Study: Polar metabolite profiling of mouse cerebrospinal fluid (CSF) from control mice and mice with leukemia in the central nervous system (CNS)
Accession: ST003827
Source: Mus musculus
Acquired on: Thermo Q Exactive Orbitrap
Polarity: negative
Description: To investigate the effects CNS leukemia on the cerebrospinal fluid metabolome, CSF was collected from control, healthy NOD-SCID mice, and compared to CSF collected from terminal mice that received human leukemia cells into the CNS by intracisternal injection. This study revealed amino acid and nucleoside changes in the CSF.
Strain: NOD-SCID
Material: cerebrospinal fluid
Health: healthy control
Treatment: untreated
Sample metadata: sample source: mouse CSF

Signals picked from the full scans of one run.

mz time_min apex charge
154.993 8.75 1.8e6 -
156.043 8.75 1.6e6 -
316.036 8.75 1.6e6 -
479.085 8.75 1.4e6 -
465.070 8.75 1.2e6 -
320.063 8.75 1.2e6 -
425.075 8.75 9.2e5 -
279.073 8.75 8.8e5 -
471.099 8.75 6.3e5 -
331.029 8.75 6.0e5 -
367.106 8.75 5.8e5 -
377.054 8.75 5.6e5 -
408.083 8.75 5.5e5 -
373.079 8.75 4.7e5 -
181.994 8.77 3.4e6 -
409.080 8.77 2.2e6 -
389.054 8.77 2.1e6 -
183.991 8.77 1.7e6 -
423.095 8.77 1.6e6 1
144.977 8.77 1.3e6 -
409.069 8.77 7.4e5 -
480.089 8.77 7.4e5 -
449.076 8.77 6.6e5 -
433.079 8.77 6.4e5 -
299.022 8.77 6.3e5 -
298.057 8.77 6.2e5 -
496.997 8.77 5.4e5 -
427.074 8.80 3.1e6 1
345.027 8.80 2.8e6 1
434.063 8.80 2.2e6 -
319.068 8.80 1.8e6 1
255.015 8.80 1.5e6 -
237.050 8.80 9.4e5 -
390.049 8.80 9.2e5 -
305.016 8.80 8.9e5 -
439.073 8.80 6.3e5 -
393.080 8.80 5.7e5 -
422.063 8.80 5.5e5 -
429.033 8.80 5.4e5 -
372.023 8.80 5.2e5 -
523.075 8.80 5.0e5 -
248.050 8.80 5.0e5 -
222.992 8.83 1.2e6 -
385.053 8.83 8.6e5 -
395.084 8.83 8.5e5 -
235.009 8.83 8.4e5 -
333.019 8.83 6.1e5 -
276.073 8.83 5.9e5 -
332.068 8.83 5.0e5 -
118.051 8.85 5.3e6 -
145.025 8.85 4.1e6 -
185.004 8.85 4.0e6 -
384.051 8.85 3.8e6 -
154.062 8.85 2.8e6 -
396.961 8.85 2.5e6 -
160.842 8.85 2.4e6 -
333.064 8.85 2.4e6 -
148.022 8.85 2.1e6 -
132.868 8.85 1.8e6 -
305.033 8.85 1.6e6 -
112.988 8.85 1.0e6 -
82.030 8.85 9.3e5 -
485.079 8.85 8.2e5 -
317.065 8.85 6.5e5 -
344.031 8.85 6.4e5 -
307.989 8.85 6.0e5 -
275.054 8.85 5.6e5 -
396.972 8.85 5.5e5 -
405.049 8.85 5.5e5 -
283.046 8.85 5.1e5 -
477.070 8.85 5.0e5 -
341.019 8.85 4.8e5 -
417.049 8.85 4.6e5 -
305.065 8.85 4.6e5 -
586.993 8.87 7.0e5 1
88.988 8.88 5.1e6 -
85.030 8.88 4.7e6 -
361.023 8.88 1.9e6 -
144.997 8.88 1.8e6 -
500.126 8.88 1.7e6 1
163.074 8.88 1.5e6 -
162.839 8.88 1.4e6 -
72.943 8.88 1.3e6 -
515.089 8.88 1.2e6 -
144.989 8.88 9.9e5 -
380.037 8.88 9.7e5 -
184.010 8.88 9.3e5 -
178.975 8.88 9.1e5 -
70.946 8.88 7.1e5 -
334.057 8.88 6.1e5 -
351.038 8.91 5.6e6 -
214.997 8.91 4.4e6 -
353.037 8.91 3.3e6 -
323.043 8.91 3.2e6 1
275.041 8.91 2.6e6 -
378.037 8.91 2.6e6 -
196.025 8.91 2.4e6 -
144.969 8.91 2.2e6 -
153.031 8.91 1.8e6 -
350.042 8.91 1.7e6 -
423.090 8.91 1.7e6 -
423.059 8.91 1.3e6 -
184.025 8.91 1.3e6 -
130.062 8.91 1.3e6 -
216.993 8.91 1.3e6 -
343.052 8.91 1.2e6 -
188.020 8.91 1.0e6 -
308.035 8.91 9.4e5 -
253.057 8.91 7.6e5 -
363.094 8.91 6.9e5 -
238.065 8.91 6.8e5 -
367.106 8.91 6.1e5 -
381.039 8.91 6.0e5 -
319.031 8.91 4.9e5 -
360.026 8.91 4.7e5 -
371.047 8.93 5.6e6 1
283.023 8.93 1.3e6 -
309.102 8.93 1.1e6 -
162.013 8.93 4.0e6 -
197.022 8.93 2.1e6 -
333.028 8.93 1.5e6 -
255.992 8.93 1.3e6 -
391.089 8.93 1.2e6 -
429.090 8.93 1.1e6 -
163.014 8.93 1.0e6 -
199.019 8.93 1.0e6 -
322.047 8.93 9.2e5 -
345.047 8.93 7.1e5 -
349.023 8.93 7.0e5 -
412.074 8.93 6.8e5 -
402.014 8.93 6.3e5 -
362.054 8.93 5.2e5 -
240.065 8.93 4.9e5 -
337.077 8.93 4.8e5 -
197.808 8.96 2.6e6 -
371.020 8.96 2.3e6 -
195.811 8.96 1.8e6 -
367.058 8.96 1.7e6 -
439.149 8.96 1.6e6 1
223.046 8.96 1.5e6 -
199.805 8.96 1.3e6 -
403.089 8.96 9.6e5 -
307.056 8.96 9.4e5 -
419.084 8.96 9.4e5 -
226.997 8.96 7.2e5 -
211.025 8.96 6.4e5 -
271.046 8.96 5.7e5 -
393.080 8.96 5.7e5 -
362.993 8.96 5.6e5 -
422.005 8.96 5.5e5 -
100.988 8.96 5.5e5 -
424.093 8.96 4.6e5 -
357.068 8.98 3.4e6 1
168.012 8.99 2.9e6 -
359.048 8.99 2.2e6 1
369.085 8.99 2.1e6 1
341.037 8.99 2.0e6 -
135.026 8.99 1.9e6 -
222.999 8.99 1.8e6 -
215.056 8.99 1.0e6 -
214.049 8.99 9.4e5 -
293.069 8.99 8.7e5 -
269.014 8.99 8.0e5 -
325.998 8.99 7.9e5 -
288.044 8.99 6.4e5 -
410.084 8.99 6.2e5 -
336.074 8.99 5.3e5 -
394.081 8.99 4.9e5 -
349.040 8.99 4.6e5 -
195.051 9.01 4.8e6 -
287.041 9.01 4.1e6 -
331.073 9.01 2.7e6 1
327.058 9.01 2.6e6 -
84.009 9.01 2.6e6 -
220.046 9.01 2.3e6 -
155.035 9.01 1.3e6 -
320.063 9.01 1.1e6 -
332.092 9.01 1.0e6 -
118.999 9.01 8.9e5 -
294.083 9.01 7.5e5 -
232.046 9.01 6.7e5 -
354.075 9.01 6.3e5 -
451.022 9.01 6.1e5 -
307.115 9.01 6.0e5 -
368.089 9.01 5.8e5 -
449.094 9.01 5.7e5 -
306.084 9.01 5.0e5 -
239.020 9.01 4.7e5 -
237.062 9.04 4.8e6 -
165.046 9.04 4.6e6 -
345.068 9.04 4.1e6 -
88.040 9.04 3.2e6 -
373.045 9.04 2.9e6 -
142.015 9.04 2.9e6 -
165.031 9.04 2.7e6 -
262.057 9.04 2.5e6 -
353.072 9.04 2.4e6 -
329.073 9.04 2.2e6 -
355.035 9.04 2.0e6 1
164.983 9.04 1.9e6 -
